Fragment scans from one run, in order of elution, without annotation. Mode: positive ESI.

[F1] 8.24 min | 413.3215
mass = [413.321,172.094,150.140,83.085,322.277,164.072,220.975,179.146,189.065,188.022,156.976,172.131,184.898,222.948]
ab = [100,12,10,9,8,7,7,7,7,7,6,6,6,6]

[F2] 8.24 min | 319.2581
mass = [308.032,278.023,260.011,290.023,248.013,245.997,230.000,215.035,260.044,227.989,167.012,230.986,153.979,186.007]
ab = [100,81,51,44,23,17,15,12,12,12,11,9,9,9]

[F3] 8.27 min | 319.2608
mass = [308.033,278.022,260.013,290.022,245.995,248.012,227.982,230.002,215.035,233.046,183.062,230.986,215.987,243.972]
ab = [100,73,71,64,34,23,17,12,9,8,7,7,6,6]

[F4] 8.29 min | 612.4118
mass = [612.412,563.379,343.222,587.219,284.809,102.966,447.285,183.027,157.131,527.592,182.087,505.333,539.760,151.036]
ab = [100,5,4,4,4,4,4,4,3,3,3,3,3,3]

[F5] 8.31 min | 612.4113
mass = [612.414,117.090,157.120,389.245,447.290,184.890,123.123,390.252,301.139,59.049,564.377,107.054,331.202,506.341]
ab = [100,5,4,4,3,3,3,3,3,2,2,2,2,2]

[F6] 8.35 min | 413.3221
mass = [413.321,102.054,123.991,130.053,411.469,172.056,112.076,164.146,210.117,171.118,284.950,308.175,196.046,226.060]
ab = [100,12,9,9,9,8,8,8,8,7,7,7,7,7]

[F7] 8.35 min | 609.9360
mass = [117.089,505.330,389.249,184.886,563.385,313.198,372.233,158.098,331.204,581.232,333.275,607.384,344.774,562.890]
ab = [100,71,62,46,46,43,40,40,38,37,36,35,33,32]

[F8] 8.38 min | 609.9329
mass = [389.252,371.263,505.337,117.091,447.296,563.370,607.335,194.078,329.195,216.981,310.182,605.415,344.992,163.003]
ab = [100,96,94,70,55,55,53,48,47,45,45,45,44,42]

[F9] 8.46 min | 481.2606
mass = [481.262,181.120,164.927,190.124,461.417,184.888,208.151,347.252,462.425,479.311,117.068,158.080,249.116,276.052]
ab = [100,13,9,7,7,7,6,6,6,5,5,5,5,5]

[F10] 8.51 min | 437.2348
mass = [437.237,184.891,172.099,271.091,183.151,86.058,101.056,434.329,173.021,252.876,217.075,313.176,207.028,375.332]
ab = [100,27,17,11,9,9,8,8,8,8,7,7,7,7]

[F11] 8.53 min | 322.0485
mass = [278.022,308.032,290.023,260.012,322.048,245.995,248.011,227.988,230.000,215.036,279.027,197.973,230.982,108.018]
ab = [100,85,70,63,49,47,26,26,22,21,9,9,8,8]

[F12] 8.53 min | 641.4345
mass = [641.436,117.092,447.288,506.347,386.031,331.212,505.346,284.813,215.149,346.042,184.993,310.830,214.078,158.123]
ab = [100,7,6,5,5,5,5,5,4,4,4,4,4,4]

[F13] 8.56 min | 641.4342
mass = [641.433,177.007,447.289,448.278,563.375,188.072,389.252,505.332,212.919,591.011,117.093,417.255,240.084,506.337]
ab = [100,7,4,4,3,3,3,2,2,2,2,2,2,2]

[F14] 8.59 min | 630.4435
mass = [447.293,389.250,505.336,621.425,313.195,563.378,448.291,117.091,390.250,175.133,314.202,445.277,233.172,561.354]
ab = [100,89,67,45,42,40,29,28,25,21,20,20,19,18]

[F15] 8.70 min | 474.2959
mass = [474.298,471.365,148.984,227.162,210.045,239.058,335.254,301.054,219.139,272.868,431.317,339.241,430.332,149.022]
ab = [100,15,9,9,8,8,8,8,8,7,7,7,7,7]

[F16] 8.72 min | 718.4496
mass = [718.451,658.431,546.304,184.073,659.435,598.410,716.447,486.293,272.746,547.307,334.171,715.458,153.137,288.169]
ab = [100,22,12,10,8,8,8,8,7,7,6,6,6,6]

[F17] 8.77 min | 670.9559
mass = [670.958,361.210,667.391,89.062,284.814,175.134,505.330,343.211,389.251,501.181,577.005,180.191,485.289,553.799]
ab = [100,8,7,6,6,6,6,6,6,6,5,5,5,5]

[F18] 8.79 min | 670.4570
mass = [670.457,447.298,175.136,117.091,284.812,346.794,184.889,449.296,622.033,331.211,621.423,667.397,505.335,369.807]
ab = [100,4,4,3,3,3,3,3,2,2,2,2,2,2]

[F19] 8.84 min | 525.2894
mass = [525.289,264.126,162.908,190.126,163.110,218.118,172.097,196.989,240.105,249.117,153.164,240.083,250.884,262.108]
ab = [100,17,8,8,8,7,7,6,5,5,5,5,5,5]

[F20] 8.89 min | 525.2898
mass = [525.287,184.888,172.094,522.590,95.083,218.119,495.847,264.122,107.050,262.116,478.299,301.140,316.860,101.057]
ab = [100,13,12,11,11,11,10,10,10,10,10,10,9,9]

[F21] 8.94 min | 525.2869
mass = [525.287,184.889,252.879,301.138,332.927,395.706,523.276,225.815,127.080,215.076,294.966,335.099,336.392,332.289]
ab = [100,11,10,9,7,7,7,7,6,6,6,6,6,6]

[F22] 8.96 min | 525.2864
mass = [525.287,522.596,184.884,301.212,161.109,146.916,164.923,169.132,60.971,186.879,391.235,428.815,213.107,271.061]
ab = [100,12,8,7,6,5,5,5,5,5,5,5,5,5]

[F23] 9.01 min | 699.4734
mass = [699.472,164.004,505.342,157.102,537.487,538.491,520.261,184.888,447.292,474.964,120.967,163.004,284.812,159.119]
ab = [100,9,9,6,5,5,4,4,4,4,4,4,3,3]

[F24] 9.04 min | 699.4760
mass = [699.473,164.007,563.379,447.300,389.254,559.469,120.965,621.417,564.384,342.283,117.093,187.132,269.267,625.918]
ab = [100,6,4,4,3,3,3,3,3,3,2,2,2,2]

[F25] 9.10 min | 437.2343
mass = [437.237,184.891,118.974,403.359,233.141,95.088,177.172,204.030,209.185,170.998,254.199,141.162,173.089,227.269]
ab = [100,17,9,9,8,8,8,8,8,8,7,7,7,7]

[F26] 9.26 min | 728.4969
mass = [728.497,195.001,164.006,389.257,537.478,275.111,172.094,679.463,503.308,87.043,448.291,137.131,245.860,73.093]
ab = [100,19,5,4,4,4,4,4,4,3,3,3,3,3]

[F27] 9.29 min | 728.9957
mass = [728.998,195.002,447.293,537.481,563.381,538.488,563.501,387.935,622.422,118.089,324.182,705.047,515.683,431.181]
ab = [100,23,6,5,5,4,4,3,3,3,3,3,3,3]

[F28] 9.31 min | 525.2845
mass = [525.286,184.875,523.273,522.596,184.893,280.734,211.103,486.373,186.173,257.101,277.265,248.094,152.886,244.935]
ab = [100,7,6,6,6,6,5,5,5,5,5,5,5,5]

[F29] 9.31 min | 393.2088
mass = [393.208,391.273,109.101,200.029,184.891,177.058,334.204,162.145,286.089,274.188,182.895,193.145,345.176,149.134]
ab = [100,19,11,11,10,10,9,9,9,8,8,8,8,8]

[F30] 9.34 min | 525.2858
mass = [525.288,523.599,301.180,340.188,320.965,523.349,252.873,505.844,522.593,140.070,465.408,260.956,427.297,197.010]
ab = [100,12,8,7,7,7,7,6,6,6,6,6,6,5]

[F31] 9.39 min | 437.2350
mass = [437.236,184.887,172.095,217.195,399.285,252.892,423.346,284.822,421.364,270.086,275.134,81.068,185.047,186.013]
ab = [100,12,7,7,6,5,5,5,5,5,5,5,5,5]

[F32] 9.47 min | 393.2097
mass = [393.208,149.024,150.026,184.891,151.027,172.097,327.152,96.089,185.195,137.959,94.964,227.068,245.160,120.988]
ab = [100,92,20,15,14,14,10,10,10,10,10,10,9,9]

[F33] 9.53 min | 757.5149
mass = [757.515,447.293,563.378,506.341,389.254,679.457,505.334,226.948,755.454,754.467,177.116,429.283,198.976,381.230]
ab = [100,9,7,6,6,6,5,5,5,5,5,4,4,4]

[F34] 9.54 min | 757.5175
mass = [757.514,195.001,117.091,755.457,99.080,507.679,563.385,296.956,471.242,109.101,289.146,173.037,679.448,736.597]
ab = [100,7,6,6,5,5,5,4,4,4,4,4,4,4]

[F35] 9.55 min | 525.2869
mass = [525.287,190.902,522.595,184.888,252.880,158.964,442.816,523.271,523.595,261.071,146.911,179.034,260.086,346.887]
ab = [100,13,9,9,8,7,7,6,6,6,5,5,5,5]

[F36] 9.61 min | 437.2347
mass = [437.235,184.888,185.895,434.324,393.388,219.206,321.314,151.011,101.959,180.919,434.398,367.146,112.095,151.150]
ab = [100,21,11,9,7,7,7,7,6,6,6,6,6,6]

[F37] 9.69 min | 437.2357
mass = [437.235,435.229,184.889,280.109,109.102,159.117,60.908,133.097,252.875,393.242,352.233,308.060,421.213,95.084]
ab = [100,12,11,6,6,5,5,5,5,5,5,5,5,4]

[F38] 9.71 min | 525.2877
mass = [525.290,523.265,190.899,158.963,184.888,164.919,456.379,455.356,107.086,523.597,270.789,162.900,159.180,192.872]
ab = [100,8,7,7,7,6,6,5,5,5,5,5,5,5]

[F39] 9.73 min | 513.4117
mass = [513.411,256.262,198.892,511.410,252.873,87.041,99.080,177.092,184.891,162.908,465.460,242.842,343.041,434.398]
ab = [100,8,7,6,6,6,6,6,6,6,5,5,5,5]

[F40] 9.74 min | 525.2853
mass = [525.290,184.887,523.266,190.905,359.213,186.127,283.060,406.278,186.885,320.111,488.379,243.196,347.789,217.077]
ab = [100,12,12,10,9,7,7,7,6,6,6,6,6,6]

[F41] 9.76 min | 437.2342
mass = [437.235,172.097,184.886,158.081,389.279,346.829,384.372,213.107,111.053,101.060,435.227,390.201,82.944,105.068]
ab = [100,7,6,5,5,4,4,4,4,4,4,4,4,4]

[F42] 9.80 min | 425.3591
mass = [425.360,172.096,175.088,184.889,120.988,196.146,389.028,126.061,167.149,153.021,256.107,423.208,255.090,177.047]
ab = [100,13,10,10,10,10,9,9,9,9,9,9,8,8]

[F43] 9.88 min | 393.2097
mass = [393.208,391.276,184.888,158.083,391.249,136.070,90.977,225.072,161.134,207.014,223.901,320.168,325.156,391.166]
ab = [100,16,12,11,10,9,9,9,9,8,8,8,8,8]

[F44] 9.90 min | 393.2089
mass = [393.205,347.193,137.106,184.889,391.203,135.116,226.958,87.043,172.090,186.117,351.252,321.151,95.082,219.138]
ab = [100,15,12,11,10,10,10,10,10,9,9,9,9,9]

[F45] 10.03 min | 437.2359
mass = [437.234,172.097,186.113,208.090,93.070,321.130,435.227,80.948,303.275,391.362,196.152,327.303,164.072,406.270]
ab = [100,14,11,8,7,7,5,5,5,5,5,5,5,5]

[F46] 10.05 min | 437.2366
mass = [437.235,172.094,186.110,399.301,148.986,210.111,268.116,167.047,260.154,251.122,393.199,435.310,147.995,234.123]
ab = [100,7,7,6,6,6,6,5,5,5,5,5,5,5]

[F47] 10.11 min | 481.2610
mass = [481.261,478.325,172.096,417.229,254.099,479.236,341.203,133.104,149.138,345.243,357.226,100.968,191.063,315.180]
ab = [100,9,8,8,7,7,7,6,6,6,6,6,5,5]

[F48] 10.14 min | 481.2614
mass = [481.260,479.243,343.220,427.318,184.885,163.004,439.346,148.982,186.108,332.028,243.957,275.114,172.096,247.243]
ab = [100,25,15,12,12,10,9,8,8,8,8,8,7,7]

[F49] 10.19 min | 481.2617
mass = [481.262,172.096,148.980,343.223,444.269,319.173,83.047,90.979,123.119,282.833,333.279,141.122,266.823,310.942]
ab = [100,16,9,8,7,6,6,6,6,6,6,6,6,6]

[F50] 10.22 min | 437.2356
mass = [437.236,172.094,186.108,240.143,235.200,389.342,135.012,163.002,347.259,183.102,206.999,182.125,268.114,190.904]
ab = [100,8,7,6,6,6,5,5,5,5,5,5,5,5]

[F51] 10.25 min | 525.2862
mass = [525.287,107.971,190.899,162.998,119.085,106.951,334.371,175.035,188.909,523.603,160.039,219.059,523.276,463.455]
ab = [100,16,11,9,8,7,7,7,7,7,6,6,6,6]

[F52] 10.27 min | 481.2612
mass = [481.262,479.250,172.093,254.104,92.981,345.223,478.445,97.101,447.307,194.993,235.140,400.075,104.992,331.231]
ab = [100,17,17,11,9,9,9,8,8,8,8,8,8,7]

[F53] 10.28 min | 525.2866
mass = [525.286,252.875,217.083,455.343,257.101,321.208,523.264,155.074,221.011,95.090,288.160,172.120,190.903,221.035]
ab = [100,10,9,7,7,6,6,6,6,6,6,6,6,6]

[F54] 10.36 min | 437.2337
mass = [437.237,162.995,435.223,435.263,184.889,231.061,145.102,120.989,184.985,378.209,235.002,186.108,172.097,271.123]
ab = [100,35,26,21,20,15,13,13,13,13,12,12,12,12]

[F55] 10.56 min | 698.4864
mass = [698.487,226.950,191.035,158.964,162.997,221.017,395.255,268.110,115.108,262.880,696.964,323.213,502.194,379.900]
ab = [100,20,13,13,12,11,11,11,11,11,11,10,10,10]

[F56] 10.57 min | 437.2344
mass = [437.235,435.218,162.995,184.891,137.129,177.166,82.946,172.094,268.109,301.177,184.161,270.305,271.179,163.147]
ab = [100,33,24,24,18,16,16,16,16,13,12,12,11,11]

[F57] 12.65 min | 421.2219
mass = [148.980,421.224,90.981,120.990,172.097,254.101,216.971,283.093,401.983,380.269,176.987,373.212,375.247,132.990]
ab = [100,38,28,26,23,22,21,19,18,16,15,15,14,14]

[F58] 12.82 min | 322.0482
mass = [308.032,278.022,290.022,260.012,322.047,245.996,248.011,215.034,227.984,230.000,153.982,172.096,201.020,309.035]
ab = [100,84,78,73,47,31,21,20,16,12,9,8,8,7]

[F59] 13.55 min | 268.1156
mass = [186.111,101.059,87.044,266.184,172.096,102.061,112.076,183.103,129.067,225.150,135.007,212.110,222.100,88.048]
ab = [100,94,33,25,20,15,12,12,12,12,11,11,11,10]

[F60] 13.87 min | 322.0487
mass = [278.022,308.033,260.012,290.022,322.049,245.997,215.033,230.001,248.009,227.986,186.008,152.996,260.997,202.004]
ab = [100,83,64,52,32,20,18,16,15,14,9,7,7,7]

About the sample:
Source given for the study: environmental samples
MS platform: maXis
Preparation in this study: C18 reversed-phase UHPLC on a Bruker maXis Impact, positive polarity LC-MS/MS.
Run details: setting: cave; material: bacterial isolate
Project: Cave Bacteria Metabolic Profiling
Repository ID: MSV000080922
